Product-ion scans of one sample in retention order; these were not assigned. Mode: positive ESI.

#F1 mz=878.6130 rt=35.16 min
mz|rel. int.
184.1272|35
518.5652|27
536.5334|284
554.5543|55
577.4764|29
578.4706|22
579.5605|44
605.6714|32
679.7606|18
693.6042|16
695.5955|109
698.6091|16
716.4727|18
777.4874|11
791.4825|10
819.5527|511
820.6100|46
860.6490|1000
861.5815|50
862.6891|11

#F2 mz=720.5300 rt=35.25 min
mz|rel. int.
183.9912|1000
184.9846|267
185.9975|98
336.2181|26
359.2149|72
360.1277|20
362.2125|254
579.5325|19
596.5731|17
702.5761|115
703.3474|33

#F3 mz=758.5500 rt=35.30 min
mz|rel. int.
184.0173|1000
185.0030|234
185.9965|102
604.5601|16
617.5169|24
740.5876|19
741.4318|35

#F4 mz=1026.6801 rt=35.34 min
mz|rel. int.
265.2342|20
419.3127|23
464.1943|17
506.4252|16
520.6703|133
521.5125|144
522.5344|90
538.6757|27
539.5552|75
540.6135|39
650.4641|27
682.7291|16
701.7406|19
702.5781|27
840.7145|16
841.7012|53
845.7910|20
846.7160|153
863.4046|33
864.7318|129
885.5662|27
896.4595|22
933.9597|19
952.9808|26
991.5961|19
999.3894|20
1008.6880|1000
1009.5516|142

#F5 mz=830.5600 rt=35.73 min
mz|rel. int.
184.0073|1000
184.9854|34
505.3503|14
506.3791|13
510.4501|28
544.4055|13
629.6533|16
630.6030|47
631.6723|286
643.6747|10
645.6161|310
646.4938|85
647.5582|108
648.5402|12
650.7354|18
668.6960|365
689.6866|39
729.5879|10
769.6510|37
770.5116|367
771.5256|562
772.5917|48
812.0510|14
812.7481|135
813.7127|32

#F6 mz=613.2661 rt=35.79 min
mz|rel. int.
221.2027|12
239.1719|401
327.2628|38
339.9674|157
557.3969|78
596.1729|1000
596.9769|23

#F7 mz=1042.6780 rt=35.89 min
mz|rel. int.
520.5851|16
538.6118|222
556.5308|1000
557.3888|12
700.6934|16
718.6478|283
880.6580|380
881.7017|21
918.6048|10
937.1884|19
957.6300|16
997.4697|11
1007.8705|18
1024.6780|45

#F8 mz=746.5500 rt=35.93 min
mz|rel. int.
184.0037|1000
185.0129|217
186.0038|86
339.2593|16
359.2289|83
361.3027|15
362.2158|28
386.2312|60
388.2068|322
408.3289|18
605.6324|92
622.5921|32
728.5045|104
729.6454|26

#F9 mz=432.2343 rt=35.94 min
mz|rel. int.
95.0839|57
98.9834|1000
109.1004|40
133.0851|64
165.0917|61
177.0924|55
195.2209|57
208.9508|177
210.9478|152
281.1591|53
311.2927|72
312.2946|301
324.8984|52
344.0108|164
361.0236|141
361.2688|57
362.0237|342
375.1985|73
376.3156|118
414.0771|143
414.3719|80
417.3808|52

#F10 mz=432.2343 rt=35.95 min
mz|rel. int.
208.9533|22
210.9471|38
261.7376|16
312.3552|120
313.3061|41
317.3111|26
318.9196|80
320.0908|42
320.9206|260
321.9515|45
322.8766|186
341.9416|96
343.0590|128
344.0008|362
344.9551|59
361.3078|21
362.1717|34
375.3343|41
376.3552|146
396.4326|24
397.3352|31
403.3536|18
404.4185|37
413.4543|109
414.2985|351
415.2226|1000
416.2244|29
423.4765|29

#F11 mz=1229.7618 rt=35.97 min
mz|rel. int.
522.8751|76
540.5861|1000
571.4688|57
613.1235|51
645.3017|57
666.6232|51
702.7037|114
717.0519|62
743.7250|73
749.6063|108
754.7072|65
864.7536|278
876.4349|53
881.5180|53
905.6768|258
931.6935|67
944.9558|45
987.5611|51
1026.7273|374
1046.4690|117
1067.8151|122
1091.7500|61
1143.7681|47
1184.5504|46
1185.9863|51
1195.0651|75
1211.9327|236
1212.7578|59

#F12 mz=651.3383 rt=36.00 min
mz|rel. int.
181.1622|12
184.0119|18
277.2296|82
295.2513|772
321.9701|352
341.3271|30
539.2278|16
594.5000|13
595.3794|272
633.0229|61
634.2891|1000

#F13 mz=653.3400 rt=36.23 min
mz|rel. int.
144.9938|18
157.1785|14
173.1059|14
183.1638|14
185.1509|13
199.1749|18
201.2226|22
213.1758|15
215.1536|14
267.2216|27
277.3240|46
278.3478|14
295.2638|443
296.2724|157
297.2392|171
321.9897|106
323.0110|46
323.9959|214
325.2543|15
341.2791|106
342.3595|19
367.3176|20
369.3221|42
529.6431|14
596.3916|28
597.3914|91
634.8388|46
636.2469|1000

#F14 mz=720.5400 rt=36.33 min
mz|rel. int.
184.0092|1000
184.9942|272
185.9806|108
238.1795|22
336.1611|623
357.2355|32
359.2132|28
360.2144|38
361.3097|13
362.2185|78
364.2478|89
385.2383|311
535.5733|15
558.4994|22
579.4948|39
596.4315|38
702.5371|165
703.4576|43
720.5417|36

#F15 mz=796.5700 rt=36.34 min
mz|rel. int.
183.9678|1000
184.9573|253
185.9796|83
361.2631|23
392.3144|24
405.3271|34
415.2687|13
436.3149|60
457.2941|14
459.2424|58
460.2653|12
509.3821|12
510.4083|16
523.4767|25
537.4797|15
551.6163|15
583.5380|31
611.5958|35
628.6554|19
655.5583|117
672.5244|20
737.5530|21
753.4370|11
761.5679|15
778.5686|73
779.5306|40
796.5615|27

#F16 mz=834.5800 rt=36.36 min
mz|rel. int.
183.9918|1000
184.9901|207
185.9988|48
207.8927|27
508.4146|15
547.4747|11
563.3855|53
627.6321|30
632.5058|12
635.5419|10
647.4601|76
648.5787|13
649.5300|265
650.6096|15
675.5046|49
676.5745|73
678.4868|11
689.5936|15
692.5681|30
736.5881|19
747.5794|214
748.5786|25
774.5548|17
775.5610|22
788.7303|32
815.9770|15
816.6373|43
817.7062|19

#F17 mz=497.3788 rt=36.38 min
mz|rel. int.
99.1317|69
127.0228|157
184.0868|77
333.3274|54
345.2310|394
353.2318|134
355.3531|59
371.2559|183
397.2939|155
415.3148|981
416.1918|64
427.3066|373
441.2349|1000
442.2919|78
461.0856|86
478.3759|95
479.3501|455
480.4255|281

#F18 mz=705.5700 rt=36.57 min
mz|rel. int.
184.0164|1000
184.9940|290
185.9964|108
687.5845|152

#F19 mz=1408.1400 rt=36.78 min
mz|rel. int.
367.1185|17
685.7230|13
686.6375|25
687.6715|13
702.6016|14
703.5988|509
704.6027|1000
705.5947|508
706.4297|18
717.8748|26
718.6677|50
719.5663|32
807.8208|12
886.6576|259
887.6746|675
888.6534|483
1349.2322|15
1390.2106|10

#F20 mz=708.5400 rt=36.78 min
mz|rel. int.
124.9988|18
184.0719|1000
185.0755|266
186.0761|117

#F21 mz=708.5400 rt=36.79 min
mz|rel. int.
184.0168|1000
184.9868|323
185.9823|121
350.1915|52
359.2239|19
652.4429|33
690.5764|15

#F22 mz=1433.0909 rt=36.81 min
mz|rel. int.
685.6254|15
703.5796|629
717.6714|29
725.7046|11
729.7802|21
730.5739|748
744.6668|108
815.6140|10
833.8186|15
854.6454|17
913.6437|1000
914.6125|19
1374.1759|19

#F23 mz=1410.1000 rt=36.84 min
mz|rel. int.
685.5972|22
686.6271|21
703.6139|599
704.6049|614
705.6785|64
706.5746|666
707.5634|632
708.3890|10
717.6482|30
718.6989|39
720.5467|91
721.6416|81
792.7294|11
809.7279|11
810.7719|22
831.4520|16
886.5945|25
887.7849|29
889.0188|93
889.6479|759
890.6295|1000
891.6309|14
1351.0284|28
1392.2395|15

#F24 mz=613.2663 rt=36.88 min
mz|rel. int.
239.1772|444
327.2981|53
339.9749|177
357.2119|13
358.1313|14
501.3229|79
557.3983|1000
558.5915|14
595.5047|163
596.2513|990

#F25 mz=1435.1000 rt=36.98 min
mz|rel. int.
685.6333|24
703.6022|618
704.6876|47
705.7092|33
717.6677|27
728.5929|16
729.6243|19
730.6122|34
731.6375|63
732.5918|786
746.6534|95
817.8119|10
835.7035|18
856.6768|20
886.6847|15
913.6024|27
914.7040|99
915.6536|1000
916.2665|36
916.9666|10
1376.1677|11

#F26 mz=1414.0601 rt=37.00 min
mz|rel. int.
706.5602|553
707.5740|1000
708.5745|582
709.5942|23
720.5550|96
721.5784|143
722.6479|76
792.7688|10
793.7272|12
889.7365|22
890.7039|56
891.6338|67
892.6567|18
893.6855|16
1355.0258|54

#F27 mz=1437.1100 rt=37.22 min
mz|rel. int.
685.6443|13
686.6430|15
687.7195|14
703.5599|369
704.6051|588
705.6070|321
706.5844|73
707.5675|65
718.6113|32
719.7216|17
720.6797|16
730.5612|67
731.6082|51
732.5693|397
733.5682|771
734.5823|465
745.7457|12
746.5516|37
747.5812|79
748.6776|61
836.7773|21
857.6122|16
887.7603|12
888.7306|12
915.6476|418
916.6470|1000
917.7119|826
1378.1263|27

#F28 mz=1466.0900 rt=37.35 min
mz|rel. int.
706.6100|34
707.6174|21
708.5868|12
732.6366|604
733.6300|1000
734.6329|638
746.6460|91
747.6464|145
748.6306|82
758.5115|17
759.6904|28
760.6450|61
818.7839|12
915.7487|26
916.7333|57
917.6787|44
1407.1506|61

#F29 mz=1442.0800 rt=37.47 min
mz|rel. int.
184.0717|1000
185.0753|224
186.0759|110
198.0887|16
228.1736|14
314.7278|14
340.1822|13
516.6558|14
535.2738|12
536.6572|13
585.1277|13
714.6957|13
801.1364|12
816.4311|13
976.7800|14
1233.4730|15
1283.9800|16
1362.2478|16

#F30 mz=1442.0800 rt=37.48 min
mz|rel. int.
706.6307|332
707.5912|717
708.5828|871
709.6030|628
710.6002|201
721.6667|109
722.6303|149
723.7297|71
724.7399|41
732.6036|263
733.5896|720
734.6183|1000
735.6246|779
736.6269|337
746.6243|36
747.6948|110
748.6302|135
749.6266|131
750.6387|40
891.7411|54
892.7671|47
893.8373|39
916.7318|34
917.8270|71
918.7811|54
919.8318|38
1382.5907|67
1383.2319|144

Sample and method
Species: Homo sapiens
Mass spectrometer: LTQ Orbitrap Velos
Preparation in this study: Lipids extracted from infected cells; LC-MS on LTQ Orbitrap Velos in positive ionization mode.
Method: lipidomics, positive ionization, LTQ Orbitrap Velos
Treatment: icSARS-CoV delta ORF6 mutant infection
Material: cells
Time: 24 h post-infection
Dose: MOI 5
Strain: 2B4
Study: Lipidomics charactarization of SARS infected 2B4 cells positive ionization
